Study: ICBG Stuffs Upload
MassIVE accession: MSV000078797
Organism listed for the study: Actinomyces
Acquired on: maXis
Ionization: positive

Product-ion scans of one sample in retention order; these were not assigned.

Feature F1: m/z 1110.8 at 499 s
+++, 25-100%: 226.9 / 362.9 / 430.9 / 431.9 / 702.9
++, 5-25%: 159.0 / 199.0 / 246.4 / 420.9 / 537.4 / 566.3 / 566.9 / 598.4 / 637.3 / 793.4 / 882.3 / 962.2 / 1004.6

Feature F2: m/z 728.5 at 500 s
+++, 25-100%: 46.7 / 186.1 / 209.6 / 226.9 / 277.9 / 301.2 / 313.6 / 431.3 / 444.9 / 458.8 / 685.4 / 686.4 / 686.5 / 687.5 / 702.4 / 707.5 / 725.4 / 728.5

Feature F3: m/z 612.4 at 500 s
+++, 25-100%: 72.4 / 135.0 / 201.4 / 230.1 / 255.2 / 345.3 / 362.8 / 386.3 / 441.3 / 457.4 / 477.3 / 555.3 / 573.3 / 580.9 / 590.1 / 612.4 / 612.5
++, 5-25%: 365.9

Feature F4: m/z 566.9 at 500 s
+++, 25-100%: 117.1 / 118.1 / 142.1 / 153.7 / 155.0 / 159.0 / 188.4 / 196.1 / 197.1 / 227.0 / 250.1 / 289.7 / 337.3 / 428.2 / 431.2 / 564.3 / 564.4 / 566.8

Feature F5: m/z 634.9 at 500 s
+++, 25-100%: 159.0 / 227.0 / 632.9
++, 5-25%: 139.1 / 145.2 / 164.0 / 228.0 / 251.1 / 251.2 / 431.3 / 499.2 / 500.3 / 565.3 / 595.4 / 610.1 / 615.4 / 632.9 / 634.9

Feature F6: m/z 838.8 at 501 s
+++, 25-100%: 187.0 / 227.0 / 294.9 / 320.2 / 341.0 / 362.9 / 430.9 / 627.3 / 646.4
++, 5-25%: 121.1 / 163.1 / 333.3 / 353.2 / 364.9 / 614.8 / 651.1 / 681.4 / 817.6

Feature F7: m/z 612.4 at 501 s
+++, 25-100%: 121.1 / 138.1 / 181.1 / 201.0 / 230.1 / 265.1 / 283.3 / 389.2 / 409.2 / 416.3 / 417.3 / 475.2 / 481.4 / 554.5 / 555.4 / 610.4 / 612.4 / 612.4

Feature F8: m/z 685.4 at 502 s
+++, 25-100%: 685.4
++, 5-25%: 197.1 / 198.1 / 209.1 / 233.0 / 380.2 / 547.3 / 548.2 / 549.2 / 550.2 / 682.5 / 682.6 / 683.6 / 683.6 / 685.1 / 685.3 / 685.6 / 685.6

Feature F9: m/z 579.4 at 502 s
+++, 25-100%: 117.1 / 124.1 / 131.3 / 143.7 / 159.1 / 187.1 / 199.2 / 217.2 / 301.2 / 302.2 / 405.3 / 443.2 / 445.2 / 446.3 / 505.3 / 576.7 / 577.4 / 579.3

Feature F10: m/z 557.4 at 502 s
+++, 25-100%: 301.2 / 302.2
++, 5-25%: 95.1 / 138.1 / 223.1 / 247.2 / 287.2 / 303.2 / 332.8 / 389.2 / 389.2 / 411.2 / 497.4 / 501.4 / 554.4 / 555.3 / 555.4 / 557.5

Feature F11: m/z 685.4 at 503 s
+++, 25-100%: 685.4
++, 5-25%: 155.1 / 175.2 / 197.1 / 280.9 / 374.2 / 425.1 / 473.2 / 529.2 / 547.2 / 549.2 / 580.3 / 602.4 / 635.4 / 639.5 / 682.4 / 683.6 / 685.6

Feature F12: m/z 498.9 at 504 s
+++, 25-100%: 91.0 / 159.0 / 193.1 / 226.9 / 228.0 / 383.1 / 467.3 / 496.8 / 497.3
++, 5-25%: 158.9 / 184.9 / 197.1 / 215.0 / 319.2 / 359.2 / 385.3 / 387.4 / 464.5

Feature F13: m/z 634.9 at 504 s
+++, 25-100%: 159.0 / 226.9 / 437.2 / 632.4 / 632.9
++, 5-25%: 58.9 / 116.4 / 159.0 / 230.9 / 251.1 / 389.3 / 439.0 / 449.2 / 599.4 / 612.0 / 614.7 / 632.7 / 634.9

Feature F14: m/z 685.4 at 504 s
+++, 25-100%: 197.1 / 301.2 / 648.4 / 683.4 / 685.4
++, 5-25%: 124.1 / 137.1 / 162.9 / 211.0 / 288.2 / 320.2 / 402.8 / 519.4 / 529.2 / 539.5 / 625.4 / 639.9 / 685.6

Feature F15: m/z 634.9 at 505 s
+++, 25-100%: 159.0 / 227.0 / 632.4 / 632.9 / 634.9
++, 5-25%: 121.1 / 127.4 / 150.1 / 226.8 / 277.1 / 321.1 / 363.9 / 438.2 / 570.5 / 572.6 / 591.1 / 598.4 / 635.1

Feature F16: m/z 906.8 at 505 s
+++, 25-100%: 227.0 / 362.9 / 430.9
++, 5-25%: 108.4 / 112.8 / 120.7 / 122.8 / 135.0 / 151.1 / 159.0 / 247.1 / 301.2 / 349.2 / 364.6 / 389.2 / 438.2 / 500.0 / 824.3

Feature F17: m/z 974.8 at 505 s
+++, 25-100%: 68.4 / 159.0 / 227.0 / 362.9 / 430.9 / 498.9 / 558.6 / 566.9 / 634.3
++, 5-25%: 215.1 / 294.9 / 309.2 / 390.9 / 431.9 / 446.9 / 535.3 / 694.3 / 974.7

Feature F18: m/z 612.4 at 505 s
+++, 25-100%: 135.0 / 205.1 / 227.2 / 262.9 / 320.9 / 322.9 / 364.2 / 396.2 / 590.7 / 595.4 / 609.7 / 612.4
++, 5-25%: 186.7 / 227.0 / 266.9 / 439.2 / 548.0 / 555.4

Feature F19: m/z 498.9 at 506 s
+++, 25-100%: 67.9 / 91.0 / 95.1 / 110.8 / 144.9 / 150.4 / 152.9 / 158.1 / 159.0 / 162.9 / 179.2 / 181.1 / 197.1 / 226.9 / 235.1 / 271.1 / 443.3 / 452.3

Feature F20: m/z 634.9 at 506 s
+++, 25-100%: 159.0 / 226.9 / 632.4 / 632.9 / 634.9
++, 5-25%: 76.5 / 84.6 / 112.9 / 162.9 / 227.9 / 429.9 / 457.3 / 552.7 / 590.7 / 603.4 / 608.4 / 609.3 / 633.0

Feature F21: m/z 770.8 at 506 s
+++, 25-100%: 159.0 / 226.9 / 362.9
++, 5-25%: 99.5 / 161.0 / 277.8 / 294.9 / 299.9 / 320.9 / 331.2 / 430.9 / 439.2 / 597.7 / 735.0 / 736.7 / 746.6 / 764.4 / 768.7

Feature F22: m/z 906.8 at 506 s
+++, 25-100%: 226.9 / 362.9 / 430.9
++, 5-25%: 101.1 / 137.2 / 149.1 / 158.8 / 159.0 / 199.0 / 294.9 / 301.2 / 306.9 / 318.1 / 337.4 / 585.4 / 680.0 / 729.5 / 813.0

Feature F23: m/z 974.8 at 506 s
+++, 25-100%: 226.9 / 430.9 / 498.9
++, 5-25%: 66.7 / 91.0 / 125.3 / 159.0 / 226.7 / 271.0 / 341.2 / 362.9 / 432.9 / 437.2 / 773.9 / 830.1 / 910.7 / 972.7 / 974.4

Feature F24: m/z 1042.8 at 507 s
+++, 25-100%: 227.0 / 257.1 / 290.2 / 362.9 / 376.3 / 430.9 / 437.2 / 468.6 / 566.9 / 731.3 / 1003.2
++, 5-25%: 68.1 / 135.0 / 159.0 / 752.7 / 759.2 / 839.6 / 980.7

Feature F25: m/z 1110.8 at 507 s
+++, 25-100%: 201.0 / 226.9 / 228.0 / 247.6 / 362.9 / 430.9 / 498.9 / 566.9 / 1059.4
++, 5-25%: 55.7 / 140.1 / 298.9 / 371.2 / 431.9 / 499.1 / 578.3 / 683.7 / 1034.9

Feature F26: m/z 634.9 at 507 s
+++, 25-100%: 159.0 / 226.9 / 632.4 / 632.9
++, 5-25%: 74.4 / 97.5 / 122.5 / 231.1 / 241.9 / 329.2 / 382.8 / 450.3 / 512.3 / 598.9 / 600.0 / 634.5 / 634.5 / 634.7

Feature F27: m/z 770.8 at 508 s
+++, 25-100%: 91.0 / 159.0 / 226.9
++, 5-25%: 50.6 / 132.0 / 294.9 / 362.9 / 430.9 / 445.2 / 450.2 / 454.7 / 501.2 / 557.3 / 558.6 / 645.5 / 724.0 / 740.0 / 755.5

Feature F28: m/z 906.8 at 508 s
+++, 25-100%: 226.9 / 362.9
++, 5-25%: 91.4 / 159.0 / 219.9 / 228.0 / 228.0 / 284.3 / 301.2 / 365.9 / 388.3 / 430.9 / 497.4 / 498.9 / 605.1 / 651.0 / 666.4 / 789.9

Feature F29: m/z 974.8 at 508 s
+++, 25-100%: 227.0 / 362.9 / 430.9
++, 5-25%: 107.1 / 147.1 / 159.0 / 162.9 / 234.2 / 242.9 / 286.2 / 326.1 / 357.1 / 363.9 / 371.2 / 427.9 / 498.9 / 566.9 / 745.4

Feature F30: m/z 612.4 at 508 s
+++, 25-100%: 612.4
++, 5-25%: 68.8 / 88.7 / 101.1 / 123.7 / 222.1 / 244.0 / 265.1 / 267.0 / 267.1 / 271.0 / 341.2 / 363.9 / 401.0 / 469.3 / 474.7 / 514.3 / 576.4

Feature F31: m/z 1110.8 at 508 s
+++, 25-100%: 137.6 / 226.9 / 301.2 / 362.9 / 429.1 / 430.9 / 723.5
++, 5-25%: 159.0 / 196.3 / 226.6 / 271.2 / 352.9 / 429.1 / 503.0 / 518.4 / 616.1 / 918.7 / 949.7

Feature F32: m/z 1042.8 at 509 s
+++, 25-100%: 226.9 / 294.9 / 430.9 / 819.9
++, 5-25%: 125.0 / 165.0 / 181.1 / 299.0 / 362.9 / 385.3 / 386.6 / 499.9 / 549.2 / 566.9 / 699.2 / 748.7 / 883.9 / 908.5

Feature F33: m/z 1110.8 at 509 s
+++, 25-100%: 130.0 / 159.0 / 219.7 / 223.1 / 227.0 / 285.0 / 311.0 / 362.9 / 363.2 / 430.9 / 498.9 / 528.8 / 566.9 / 566.9 / 634.9 / 637.4 / 641.1 / 884.6

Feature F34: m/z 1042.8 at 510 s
+++, 25-100%: 227.0 / 362.9 / 430.9 / 498.9
++, 5-25%: 59.2 / 135.0 / 159.0 / 164.1 / 294.9 / 310.2 / 566.9 / 596.8 / 668.4 / 770.1 / 789.8 / 840.1 / 896.4 / 1043.2

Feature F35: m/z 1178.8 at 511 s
+++, 25-100%: 203.0 / 209.0 / 223.1 / 227.0 / 269.2 / 295.0 / 307.9 / 362.9 / 369.9 / 427.3 / 430.9 / 498.9 / 513.3 / 634.9 / 689.6 / 740.9 / 765.7 / 801.2

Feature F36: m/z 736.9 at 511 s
+++, 25-100%: 159.0 / 227.0 / 230.9 / 235.1 / 244.5 / 329.1 / 427.2 / 461.3 / 486.6 / 497.3 / 583.1 / 619.7 / 634.5 / 733.5 / 734.5 / 736.5 / 736.5 / 736.6

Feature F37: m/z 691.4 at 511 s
+++, 25-100%: 123.0 / 225.1 / 230.9 / 255.1 / 276.6 / 297.1 / 345.1 / 356.2 / 434.3 / 451.8 / 501.2 / 632.9 / 667.5 / 686.4 / 689.5 / 689.5 / 691.5 / 691.5

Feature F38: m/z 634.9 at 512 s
+++, 25-100%: 159.0 / 226.9 / 632.4 / 632.9
++, 5-25%: 85.5 / 130.0 / 140.5 / 145.1 / 226.8 / 226.9 / 229.0 / 371.1 / 403.3 / 453.3 / 481.7 / 590.0 / 598.4 / 634.9

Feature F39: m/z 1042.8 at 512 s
+++, 25-100%: 144.1 / 149.0 / 159.0 / 227.0 / 294.0 / 295.0 / 362.9 / 430.9 / 498.9 / 556.8 / 566.9 / 648.3 / 685.4 / 686.5 / 705.2 / 786.7
++, 5-25%: 133.0 / 137.1

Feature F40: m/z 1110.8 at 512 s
+++, 25-100%: 227.0 / 362.9 / 366.9
++, 5-25%: 48.3 / 159.0 / 227.0 / 229.0 / 298.9 / 446.3 / 467.2 / 485.4 / 498.9 / 529.3 / 788.4 / 788.6 / 843.6 / 867.9 / 1032.7

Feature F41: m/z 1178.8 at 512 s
+++, 25-100%: 133.0 / 227.0 / 267.1 / 552.2 / 566.9 / 685.4 / 723.6
++, 5-25%: 151.0 / 363.9 / 403.3 / 487.1 / 514.3 / 595.4 / 623.2 / 634.9 / 637.6 / 651.9 / 686.4

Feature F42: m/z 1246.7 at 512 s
+++, 25-100%: 159.0 / 227.0 / 242.9 / 243.9 / 311.3 / 362.9 / 371.2 / 432.0 / 463.2 / 601.5 / 787.7 / 872.8 / 932.8 / 954.4 / 972.2 / 991.1 / 1000.8 / 1052.7

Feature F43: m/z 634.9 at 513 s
+++, 25-100%: 159.0 / 226.9 / 632.4 / 632.9 / 635.1
++, 5-25%: 79.4 / 109.1 / 110.2 / 135.0 / 173.1 / 228.0 / 249.1 / 387.3 / 585.3 / 610.1 / 621.5 / 632.3 / 634.8

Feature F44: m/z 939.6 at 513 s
+++, 25-100%: 159.0 / 226.9 / 277.2 / 362.9 / 449.0 / 939.6
++, 5-25%: 137.1 / 294.9 / 311.9 / 317.2 / 320.9 / 430.8 / 453.2 / 494.8 / 534.1 / 599.5 / 606.3 / 752.0

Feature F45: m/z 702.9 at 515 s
+++, 25-100%: 159.0 / 226.9
++, 5-25%: 54.6 / 125.1 / 234.2 / 243.1 / 324.2 / 345.3 / 427.1 / 430.9 / 463.8 / 491.4 / 524.3 / 633.4 / 659.5 / 669.2 / 670.5 / 700.5

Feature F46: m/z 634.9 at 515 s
+++, 25-100%: 159.0 / 227.0 / 632.4 / 632.9
++, 5-25%: 48.9 / 110.0 / 118.6 / 162.2 / 181.0 / 252.9 / 255.2 / 283.3 / 372.2 / 433.3 / 597.9 / 598.9 / 610.4 / 616.7

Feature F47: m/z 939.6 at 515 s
+++, 25-100%: 159.0 / 227.0 / 939.6 / 939.7
++, 5-25%: 159.0 / 183.4 / 221.1 / 329.2 / 331.2 / 447.7 / 471.3 / 571.5 / 661.4 / 737.3 / 821.5 / 822.6 / 837.5 / 904.1

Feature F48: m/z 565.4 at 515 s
+++, 25-100%: 159.0 / 196.1 / 226.9 / 428.2 / 429.2 / 563.4
++, 5-25%: 115.2 / 160.0 / 195.0 / 197.1 / 224.1 / 362.3 / 389.2 / 426.2 / 431.2 / 481.3 / 499.3 / 563.1

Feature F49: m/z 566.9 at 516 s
+++, 25-100%: 159.0 / 227.0 / 428.2 / 429.2
++, 5-25%: 46.7 / 66.5 / 98.0 / 158.1 / 162.9 / 196.1 / 202.2 / 211.1 / 227.0 / 249.1 / 365.1 / 431.2 / 431.2 / 564.7

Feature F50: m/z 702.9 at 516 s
+++, 25-100%: 159.0 / 226.9 / 362.9 / 659.3
++, 5-25%: 53.7 / 81.1 / 91.0 / 135.7 / 245.1 / 275.1 / 289.2 / 312.9 / 320.9 / 548.1 / 660.3 / 699.4 / 700.0 / 700.6

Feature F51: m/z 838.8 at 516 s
+++, 25-100%: 227.0 / 430.9
++, 5-25%: 59.6 / 111.1 / 159.0 / 197.1 / 205.2 / 212.1 / 226.2 / 294.9 / 362.9 / 430.7 / 522.3 / 567.5 / 597.0 / 710.3 / 733.1 / 754.1

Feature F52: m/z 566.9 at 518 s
+++, 25-100%: 159.0 / 160.0 / 197.1 / 227.0 / 428.2 / 429.2 / 430.2
++, 5-25%: 47.1 / 81.3 / 123.1 / 129.4 / 159.1 / 164.9 / 198.9 / 234.1 / 308.9 / 433.3 / 530.3

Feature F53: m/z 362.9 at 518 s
+++, 25-100%: 147.7 / 159.0 / 363.2
++, 5-25%: 227.7 / 275.2

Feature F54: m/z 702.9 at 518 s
+++, 25-100%: 159.0 / 226.9
++, 5-25%: 88.9 / 158.9 / 164.0 / 198.1 / 225.0 / 260.2 / 262.1 / 390.8 / 463.3 / 502.9 / 596.1 / 670.5 / 685.2 / 700.5 / 700.6 / 702.8

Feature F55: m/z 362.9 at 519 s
+++, 25-100%: 98.3 / 159.0 / 227.0 / 229.1 / 315.1 / 354.7 / 361.2
++, 5-25%: 91.0 / 194.0 / 363.2 / 363.2
+, 0-5%: 324.4

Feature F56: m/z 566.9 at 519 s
+++, 25-100%: 159.0 / 227.0 / 428.2 / 429.2
++, 5-25%: 63.2 / 64.2 / 133.1 / 167.1 / 196.8 / 197.1 / 228.0 / 230.9 / 263.2 / 288.1 / 362.9 / 389.0 / 427.2 / 535.9

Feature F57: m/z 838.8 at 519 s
+++, 25-100%: 159.0 / 227.0 / 362.9
++, 5-25%: 86.5 / 139.1 / 149.1 / 161.8 / 175.1 / 178.5 / 227.9 / 277.1 / 294.9 / 348.5 / 430.9 / 523.3 / 802.0 / 802.6 / 836.3

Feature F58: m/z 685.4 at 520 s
+++, 25-100%: 685.4
++, 5-25%: 108.0 / 145.4 / 181.1 / 197.1 / 263.1 / 297.0 / 357.2 / 402.4 / 411.0 / 441.3 / 469.4 / 502.3 / 642.9 / 678.2 / 683.2 / 683.5 / 683.6

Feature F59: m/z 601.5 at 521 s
+++, 25-100%: 159.0 / 161.1 / 192.7 / 197.8 / 226.9 / 235.1 / 362.9 / 489.4 / 519.3 / 537.3 / 553.9 / 561.7 / 580.7 / 580.8 / 599.4 / 599.5 / 601.4 / 601.5

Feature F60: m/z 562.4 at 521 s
+++, 25-100%: 157.8 / 159.0 / 196.1 / 197.1 / 227.0 / 428.2 / 429.2 / 562.4
++, 5-25%: 111.2 / 133.0 / 145.0 / 145.1 / 253.1 / 311.8 / 357.2 / 544.4 / 560.4 / 562.6

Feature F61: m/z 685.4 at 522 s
+++, 25-100%: 685.4
++, 5-25%: 166.1 / 223.2 / 259.5 / 347.1 / 423.8 / 496.3 / 541.9 / 550.3 / 558.5 / 615.3 / 635.4 / 640.4 / 649.2 / 671.1 / 683.1 / 685.5 / 685.6

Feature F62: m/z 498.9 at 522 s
+++, 25-100%: 123.0 / 154.0 / 159.0 / 227.0 / 496.3 / 496.8 / 497.3 / 499.3
++, 5-25%: 52.3 / 91.0 / 161.0 / 184.9 / 247.1 / 252.9 / 451.1 / 497.2 / 497.4 / 499.3

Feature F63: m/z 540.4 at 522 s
+++, 25-100%: 95.1 / 109.1 / 121.1 / 201.1 / 214.9 / 217.1 / 277.1 / 284.9 / 287.1 / 341.2 / 464.3 / 471.3 / 502.4 / 537.3 / 540.4
++, 5-25%: 171.0 / 226.9 / 287.8

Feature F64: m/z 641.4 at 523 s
+++, 25-100%: 162.3 / 196.1 / 201.1 / 226.9 / 248.1 / 285.1 / 289.1 / 305.1 / 367.1 / 505.2 / 506.2 / 525.8 / 619.7 / 631.7 / 638.7 / 639.4 / 641.4 / 641.6

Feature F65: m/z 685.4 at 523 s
+++, 25-100%: 685.4
++, 5-25%: 221.0 / 223.1 / 234.0 / 240.9 / 475.4 / 524.9 / 539.3 / 582.9 / 602.6 / 639.4 / 657.8 / 682.4 / 683.2 / 683.6 / 685.5 / 685.5 / 685.6

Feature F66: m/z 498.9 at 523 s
+++, 25-100%: 57.3 / 91.0 / 159.0 / 160.0 / 162.9 / 165.1 / 184.9 / 184.9 / 192.1 / 227.0 / 497.3
++, 5-25%: 215.1 / 228.0 / 250.9 / 284.9 / 286.9 / 361.2 / 496.3

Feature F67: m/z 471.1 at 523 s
+++, 25-100%: 110.0 / 116.1 / 117.1 / 172.1 / 469.4
++, 5-25%: 66.5 / 68.3 / 108.0 / 128.1 / 135.0 / 137.1 / 138.0 / 161.4 / 173.1 / 251.0 / 286.0 / 290.0 / 411.2

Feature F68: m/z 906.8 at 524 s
+++, 25-100%: 159.0 / 227.0 / 362.9 / 430.9
++, 5-25%: 159.9 / 169.8 / 228.0 / 284.3 / 317.1 / 320.8 / 363.9 / 366.2 / 435.9 / 510.3 / 715.5 / 748.8 / 752.9 / 873.6

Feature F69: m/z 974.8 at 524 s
+++, 25-100%: 159.0 / 226.9 / 362.9 / 430.9
++, 5-25%: 62.0 / 68.3 / 188.7 / 198.5 / 227.9 / 309.1 / 363.9 / 411.1 / 422.3 / 479.0 / 494.8 / 654.4 / 789.8 / 864.8

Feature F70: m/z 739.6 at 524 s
+++, 25-100%: 227.0 / 228.2 / 246.0 / 253.1 / 329.3 / 381.3 / 383.3 / 440.3 / 581.3 / 613.5 / 638.3 / 679.6 / 683.6 / 691.5 / 707.4 / 732.5 / 737.5 / 739.6

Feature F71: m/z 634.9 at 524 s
+++, 25-100%: 137.1 / 159.0 / 226.9 / 632.4 / 632.9
++, 5-25%: 146.2 / 155.6 / 161.0 / 228.0 / 244.9 / 355.2 / 371.2 / 531.3 / 574.9 / 598.1 / 600.4 / 610.7 / 611.9

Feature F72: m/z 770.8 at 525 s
+++, 25-100%: 159.0 / 227.0
++, 5-25%: 123.0 / 137.1 / 160.0 / 187.9 / 197.1 / 228.0 / 261.1 / 261.3 / 294.9 / 300.9 / 362.9 / 381.0 / 508.2 / 549.4 / 633.3 / 770.6

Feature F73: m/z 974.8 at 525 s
+++, 25-100%: 159.0 / 227.0 / 362.9 / 430.9 / 498.9
++, 5-25%: 62.6 / 88.6 / 120.0 / 129.3 / 175.0 / 216.9 / 294.9 / 309.1 / 375.1 / 393.2 / 601.3 / 651.8 / 673.3

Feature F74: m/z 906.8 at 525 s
+++, 25-100%: 159.0 / 227.0 / 362.9 / 430.9 / 695.7
++, 5-25%: 63.7 / 71.9 / 294.9 / 303.2 / 348.2 / 434.2 / 489.4 / 572.9 / 641.1 / 677.1 / 709.8 / 721.9 / 767.4
